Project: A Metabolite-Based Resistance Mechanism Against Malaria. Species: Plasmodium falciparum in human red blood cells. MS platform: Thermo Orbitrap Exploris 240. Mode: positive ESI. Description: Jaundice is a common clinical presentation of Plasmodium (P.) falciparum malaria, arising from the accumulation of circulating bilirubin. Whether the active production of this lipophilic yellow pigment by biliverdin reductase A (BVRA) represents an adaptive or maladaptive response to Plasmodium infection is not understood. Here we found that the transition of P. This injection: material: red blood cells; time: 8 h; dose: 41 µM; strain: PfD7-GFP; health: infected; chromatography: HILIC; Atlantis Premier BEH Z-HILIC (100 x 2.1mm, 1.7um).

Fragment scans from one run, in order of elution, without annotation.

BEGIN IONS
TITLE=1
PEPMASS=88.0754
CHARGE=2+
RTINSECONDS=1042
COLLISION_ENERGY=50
40.5779 7
43.0179 20
48.5168 7
70.0651 46
88.0755 100
95.6254 8
END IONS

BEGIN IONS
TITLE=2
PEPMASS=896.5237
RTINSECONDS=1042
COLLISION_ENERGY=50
736.4649 63
767.4520 100
END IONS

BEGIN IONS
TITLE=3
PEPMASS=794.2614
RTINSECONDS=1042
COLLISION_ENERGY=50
90.9159 47
110.0711 100
406.4632 42
519.0640 43
END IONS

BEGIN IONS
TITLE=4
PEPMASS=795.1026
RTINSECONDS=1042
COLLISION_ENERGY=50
249.8295 100
577.3588 96
692.2966 98
END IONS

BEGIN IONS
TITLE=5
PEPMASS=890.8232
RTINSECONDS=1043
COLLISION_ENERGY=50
467.1865 25
553.3121 53
654.3577 86
655.3605 28
749.4358 33
767.4345 100
768.4385 33
772.9241 26
773.4258 28
866.5073 43
END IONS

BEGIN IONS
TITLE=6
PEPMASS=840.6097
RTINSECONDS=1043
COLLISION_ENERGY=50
610.3137 44
637.3388 51
654.3622 95
655.3541 54
749.4457 63
767.4435 100
768.4418 54
772.4151 49
820.4898 52
838.2534 74
END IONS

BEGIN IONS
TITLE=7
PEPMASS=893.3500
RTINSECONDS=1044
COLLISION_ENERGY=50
589.0067 66
767.4482 100
END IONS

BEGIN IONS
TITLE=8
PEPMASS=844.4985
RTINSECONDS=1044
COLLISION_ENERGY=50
654.3566 100
771.0865 81
END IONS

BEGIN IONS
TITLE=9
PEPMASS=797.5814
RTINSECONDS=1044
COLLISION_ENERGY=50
467.1895 51
553.3119 44
607.3603 52
637.3129 43
654.3616 100
655.3599 50
728.9089 44
767.4416 99
768.4459 43
772.9199 56
END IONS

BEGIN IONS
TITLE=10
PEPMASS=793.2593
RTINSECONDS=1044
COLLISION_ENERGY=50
97.3854 84
116.6259 100
301.1398 90
323.8327 87
437.2083 86
END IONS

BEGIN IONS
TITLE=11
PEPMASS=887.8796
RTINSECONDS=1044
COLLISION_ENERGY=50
110.0715 100
120.0806 69
279.7066 29
413.2790 32
711.9297 30
END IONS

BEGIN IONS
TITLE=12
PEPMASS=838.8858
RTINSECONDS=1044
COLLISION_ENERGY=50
110.0706 100
120.0807 38
129.1030 27
229.7518 17
282.9355 18
306.9317 18
306.9785 20
691.3212 20
END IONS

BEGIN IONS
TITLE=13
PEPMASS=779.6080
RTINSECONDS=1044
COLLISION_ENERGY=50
1696.0004 77
2292.5710 86
2849.6111 100
END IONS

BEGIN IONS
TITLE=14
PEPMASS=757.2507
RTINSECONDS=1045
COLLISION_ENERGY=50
441.1884 53
599.3516 49
654.3677 100
731.3901 58
END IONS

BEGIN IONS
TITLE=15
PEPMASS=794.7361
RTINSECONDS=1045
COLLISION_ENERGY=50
120.8579 91
234.2800 91
256.9542 95
334.3751 94
366.2112 85
367.7024 88
385.3775 86
441.8828 100
479.6890 86
638.2268 95
END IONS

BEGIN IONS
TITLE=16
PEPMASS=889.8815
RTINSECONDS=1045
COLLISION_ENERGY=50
449.1333 61
553.3130 91
654.3600 80
767.4446 100
END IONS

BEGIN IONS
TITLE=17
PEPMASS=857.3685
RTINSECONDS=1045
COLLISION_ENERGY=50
443.0707 100
END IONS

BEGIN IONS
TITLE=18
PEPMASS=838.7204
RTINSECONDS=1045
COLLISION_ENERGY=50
1463.9382 100
2242.7971 74
2285.5923 79
3192.6365 82
3397.3442 76
END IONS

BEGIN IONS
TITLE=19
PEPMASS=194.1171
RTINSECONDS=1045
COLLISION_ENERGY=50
58.0650 29
78.9266 12
107.0497 23
135.0441 100
194.1180 50
END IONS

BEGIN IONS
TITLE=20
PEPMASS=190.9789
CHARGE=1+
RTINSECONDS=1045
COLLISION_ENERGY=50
46.5663 41
62.0816 39
68.7846 45
105.9626 100
147.5823 38
END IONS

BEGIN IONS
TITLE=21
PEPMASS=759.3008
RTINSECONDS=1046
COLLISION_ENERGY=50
401.2805 91
459.8466 92
461.7711 88
505.0646 93
538.2227 100
575.4636 90
599.1989 89
701.3178 94
703.8088 87
737.6090 92
END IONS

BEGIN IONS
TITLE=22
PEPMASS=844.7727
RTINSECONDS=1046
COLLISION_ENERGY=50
496.1898 100
END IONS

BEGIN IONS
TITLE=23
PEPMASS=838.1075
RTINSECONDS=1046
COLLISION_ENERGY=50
110.0713 100
131.0359 75
133.1122 78
263.1633 81
472.3110 80
END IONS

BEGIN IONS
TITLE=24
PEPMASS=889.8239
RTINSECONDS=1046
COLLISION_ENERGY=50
513.2577 96
634.3578 100
END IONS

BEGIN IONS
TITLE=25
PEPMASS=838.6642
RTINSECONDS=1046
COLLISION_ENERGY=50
110.0714 100
371.9077 51
460.4175 70
490.7959 52
END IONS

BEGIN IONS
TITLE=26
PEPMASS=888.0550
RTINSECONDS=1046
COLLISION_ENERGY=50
110.0712 100
120.0808 67
129.1028 48
402.1796 54
802.5004 46
END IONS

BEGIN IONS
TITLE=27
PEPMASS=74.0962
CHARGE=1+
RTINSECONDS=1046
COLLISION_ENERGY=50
46.0650 11
74.0963 100
END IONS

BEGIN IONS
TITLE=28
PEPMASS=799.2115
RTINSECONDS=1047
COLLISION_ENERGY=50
426.8410 77
473.4445 78
767.4381 100
END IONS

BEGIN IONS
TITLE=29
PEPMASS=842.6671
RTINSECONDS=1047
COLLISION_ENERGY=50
522.4022 100
END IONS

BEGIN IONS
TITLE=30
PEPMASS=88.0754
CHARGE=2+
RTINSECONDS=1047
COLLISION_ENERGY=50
43.0178 27
43.9099 8
45.9322 8
47.2015 8
52.8866 8
70.0651 57
78.8038 8
79.4809 8
88.0755 100
95.9977 8
END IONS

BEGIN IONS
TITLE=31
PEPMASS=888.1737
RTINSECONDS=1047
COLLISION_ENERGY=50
110.0710 100
120.0806 74
130.3282 70
145.8706 73
END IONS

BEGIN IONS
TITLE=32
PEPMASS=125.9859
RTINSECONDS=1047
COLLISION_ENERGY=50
70.0705 50
81.0063 47
108.0444 100
113.9504 54
END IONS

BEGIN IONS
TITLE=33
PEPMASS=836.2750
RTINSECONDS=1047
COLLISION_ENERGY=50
110.0713 100
129.1026 78
272.3115 44
342.7594 47
439.5337 38
END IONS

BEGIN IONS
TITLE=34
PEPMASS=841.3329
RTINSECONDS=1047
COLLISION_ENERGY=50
553.3105 65
637.3281 33
654.3513 95
655.3589 34
693.3741 40
767.4430 100
768.4431 40
772.9216 35
813.4144 34
820.4901 33
END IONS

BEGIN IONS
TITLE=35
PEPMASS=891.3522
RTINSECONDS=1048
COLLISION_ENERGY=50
553.3083 40
612.3813 41
654.3585 100
655.3524 41
708.3542 41
767.4445 90
768.4396 76
791.4220 52
807.4357 47
813.4360 58
END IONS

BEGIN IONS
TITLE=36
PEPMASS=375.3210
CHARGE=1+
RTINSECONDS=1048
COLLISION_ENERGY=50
78.1290 78
103.2460 82
128.4569 82
168.8368 93
172.7267 100
190.6014 92
223.6429 96
END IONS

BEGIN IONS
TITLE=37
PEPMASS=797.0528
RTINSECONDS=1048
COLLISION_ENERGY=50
467.1921 66
553.3149 65
654.3570 100
749.4398 73
761.0792 60
767.4379 97
768.4397 75
772.4191 98
774.9435 50
788.9091 61
END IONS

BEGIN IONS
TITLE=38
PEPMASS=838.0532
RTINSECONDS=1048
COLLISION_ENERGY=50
110.0717 74
117.5289 66
228.4346 100
279.5430 78
693.7043 66
END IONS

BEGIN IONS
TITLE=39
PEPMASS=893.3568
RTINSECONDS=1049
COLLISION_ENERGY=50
787.4214 100
END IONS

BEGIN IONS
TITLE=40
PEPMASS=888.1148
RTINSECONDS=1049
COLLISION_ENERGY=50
110.0717 100
188.8749 80
389.3542 75
462.0948 76
END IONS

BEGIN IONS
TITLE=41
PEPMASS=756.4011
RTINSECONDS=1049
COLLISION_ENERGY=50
84.0807 48
94.9208 45
101.0271 35
110.0709 100
129.1020 59
218.8348 45
221.8636 49
504.0817 40
END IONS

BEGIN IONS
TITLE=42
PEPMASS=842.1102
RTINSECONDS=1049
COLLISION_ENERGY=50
654.3579 97
655.3666 55
837.5529 100
END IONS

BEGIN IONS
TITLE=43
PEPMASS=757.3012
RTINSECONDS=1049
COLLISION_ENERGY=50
531.0966 50
637.3198 72
654.3559 100
END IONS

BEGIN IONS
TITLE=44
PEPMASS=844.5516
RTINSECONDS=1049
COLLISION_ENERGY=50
446.3572 100
END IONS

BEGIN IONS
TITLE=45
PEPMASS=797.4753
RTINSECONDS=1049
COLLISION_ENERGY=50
411.7979 54
578.3190 59
621.3377 58
654.3568 100
655.3431 57
767.4524 94
794.0167 61
END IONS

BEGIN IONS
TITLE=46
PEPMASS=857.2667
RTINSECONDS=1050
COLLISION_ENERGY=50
592.3171 100
END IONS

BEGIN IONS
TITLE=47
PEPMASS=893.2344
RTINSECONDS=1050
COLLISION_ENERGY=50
616.7850 96
850.0509 100
END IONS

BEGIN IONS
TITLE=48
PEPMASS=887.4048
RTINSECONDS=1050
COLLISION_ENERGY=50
95.0421 89
110.0713 100
332.0335 75
723.6381 79
END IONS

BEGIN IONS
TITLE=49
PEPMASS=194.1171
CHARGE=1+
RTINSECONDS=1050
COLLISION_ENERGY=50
58.0652 27
75.0514 8
107.0492 18
135.0443 100
194.1174 50
END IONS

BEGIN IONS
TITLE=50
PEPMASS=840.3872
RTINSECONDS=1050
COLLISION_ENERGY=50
598.4822 90
684.5386 100
END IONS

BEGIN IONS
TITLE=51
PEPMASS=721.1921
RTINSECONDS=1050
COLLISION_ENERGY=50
84.0807 100
86.0963 78
110.0714 90
166.9034 33
212.0508 40
537.8528 44
634.2664 41
END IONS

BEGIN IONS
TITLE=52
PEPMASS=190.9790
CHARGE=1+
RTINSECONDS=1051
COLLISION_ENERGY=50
105.9634 100
149.9530 48
END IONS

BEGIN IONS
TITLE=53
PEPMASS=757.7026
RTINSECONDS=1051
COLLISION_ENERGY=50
538.9844 85
539.8505 100
642.1560 85
END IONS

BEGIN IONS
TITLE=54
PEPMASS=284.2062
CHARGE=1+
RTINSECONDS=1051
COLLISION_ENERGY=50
50.9747 93
50.9974 100
94.1044 95
105.0409 93
144.9366 94
167.8741 97
200.1525 92
206.9983 98
218.9470 99
265.2180 94
END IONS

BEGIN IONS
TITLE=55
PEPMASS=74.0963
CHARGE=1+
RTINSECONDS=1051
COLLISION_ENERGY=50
46.0650 11
74.0963 100
END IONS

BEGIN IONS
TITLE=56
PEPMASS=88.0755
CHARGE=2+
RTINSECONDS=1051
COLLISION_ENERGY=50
43.0178 31
43.0541 7
43.6936 9
59.2742 8
70.0650 66
71.0491 14
72.8428 7
88.0755 100
92.8499 7
170.5622 7
END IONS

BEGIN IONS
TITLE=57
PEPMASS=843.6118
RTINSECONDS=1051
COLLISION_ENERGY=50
1270.3695 90
1508.9231 100
END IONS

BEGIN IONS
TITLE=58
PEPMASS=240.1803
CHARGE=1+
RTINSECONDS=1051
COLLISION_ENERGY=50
73.7841 95
101.7609 100
117.5386 93
END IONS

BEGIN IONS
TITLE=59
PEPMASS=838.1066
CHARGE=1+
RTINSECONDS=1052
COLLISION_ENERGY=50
89.2600 100
113.3386 88
118.4057 75
125.6570 70
227.3633 78
233.1930 94
298.4939 83
651.1070 90
END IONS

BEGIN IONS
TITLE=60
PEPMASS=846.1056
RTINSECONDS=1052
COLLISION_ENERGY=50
110.0714 100
129.1027 34
157.0961 28
264.7688 26
475.8602 28
493.5760 35
END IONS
